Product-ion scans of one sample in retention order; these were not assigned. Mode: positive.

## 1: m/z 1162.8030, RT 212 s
|ProductMz|rel_int|
|---:|---:|
|57.0317|16|
|175.1307|12|
|437.2863|10|
|454.2618|11|
|514.2902|15|
|536.2945|14|
|639.3493|10|
|646.3896|15|
|656.5219|10|
|884.6531|18|
|969.7148|16|
|1015.7240|11|
|1104.8798|14|
|1162.8108|999|

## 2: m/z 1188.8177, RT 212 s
|ProductMz|rel_int|
|---:|---:|
|296.1689|14|
|767.4192|10|
|796.3831|14|
|869.5069|9|
|1065.3506|10|
|1182.3983|8|
|1188.8237|999|

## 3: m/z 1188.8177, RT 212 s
|ProductMz|rel_int|
|---:|---:|
|516.3127|22|
|546.2770|17|
|640.8656|6|
|1040.5634|6|
|1041.7356|10|
|1069.4962|10|
|1083.4489|13|
|1116.4751|16|
|1166.6394|7|
|1187.0994|11|
|1188.8243|999|

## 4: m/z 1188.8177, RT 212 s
|ProductMz|rel_int|
|---:|---:|
|117.0881|17|
|354.2009|17|
|746.6133|8|
|795.4234|11|
|866.6474|27|
|928.6859|17|
|977.7513|10|
|1023.7420|20|
|1041.7535|12|
|1042.7697|27|
|1105.8970|14|
|1170.7947|9|
|1171.8682|10|
|1188.8203|999|

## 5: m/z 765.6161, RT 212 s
|ProductMz|rel_int|
|---:|---:|
|493.3781|9|
|535.4748|7|
|762.0464|7|
|765.6208|999|

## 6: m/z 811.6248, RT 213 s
|ProductMz|rel_int|
|---:|---:|
|811.6305|999|

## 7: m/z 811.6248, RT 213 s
|ProductMz|rel_int|
|---:|---:|
|599.4702|7|
|698.5411|11|
|811.6315|999|

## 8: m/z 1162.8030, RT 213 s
|ProductMz|rel_int|
|---:|---:|
|173.9756|13|
|749.2902|13|
|838.6331|30|
|839.4703|35|
|855.5956|7|
|916.6656|18|
|1080.2546|14|
|1107.5475|13|
|1123.9879|17|
|1136.7650|18|
|1136.8180|10|
|1156.5325|19|
|1158.8108|11|
|1162.8080|999|

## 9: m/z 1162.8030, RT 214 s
|ProductMz|rel_int|
|---:|---:|
|256.9208|8|
|345.0197|19|
|614.3489|8|
|810.6280|11|
|840.6118|6|
|1156.3285|11|
|1156.4814|10|
|1156.8402|6|
|1157.3611|7|
|1157.5164|6|
|1159.7408|12|
|1162.8091|999|

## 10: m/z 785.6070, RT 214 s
|ProductMz|rel_int|
|---:|---:|
|231.1693|7|
|330.2375|11|
|559.4772|57|
|626.5452|5|
|668.5753|8|
|672.5317|12|
|673.5170|8|
|676.5696|9|
|697.5795|7|
|785.6129|999|

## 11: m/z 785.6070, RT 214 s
|ProductMz|rel_int|
|---:|---:|
|72.0799|84|
|158.9581|25|
|177.0940|11|
|199.1398|34|
|231.1662|68|
|315.1815|12|
|330.2353|60|
|559.4816|148|
|658.5416|16|
|672.5378|11|
|676.5541|100|
|733.6405|11|
|761.6497|14|
|785.6116|999|

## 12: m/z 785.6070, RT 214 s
|ProductMz|rel_int|
|---:|---:|
|72.0796|863|
|132.0988|49|
|135.0042|35|
|171.1497|60|
|199.1429|87|
|231.1669|42|
|460.4115|48|
|474.3875|41|
|531.4877|76|
|559.4841|50|
|573.4625|75|
|672.5320|204|
|673.5287|88|
|785.6116|999|

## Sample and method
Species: Antarctic bacteria
Acquired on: Agilent QTOF
Sample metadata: treatment: sodium nitroprusside (SNP); medium: SCA
Dataset: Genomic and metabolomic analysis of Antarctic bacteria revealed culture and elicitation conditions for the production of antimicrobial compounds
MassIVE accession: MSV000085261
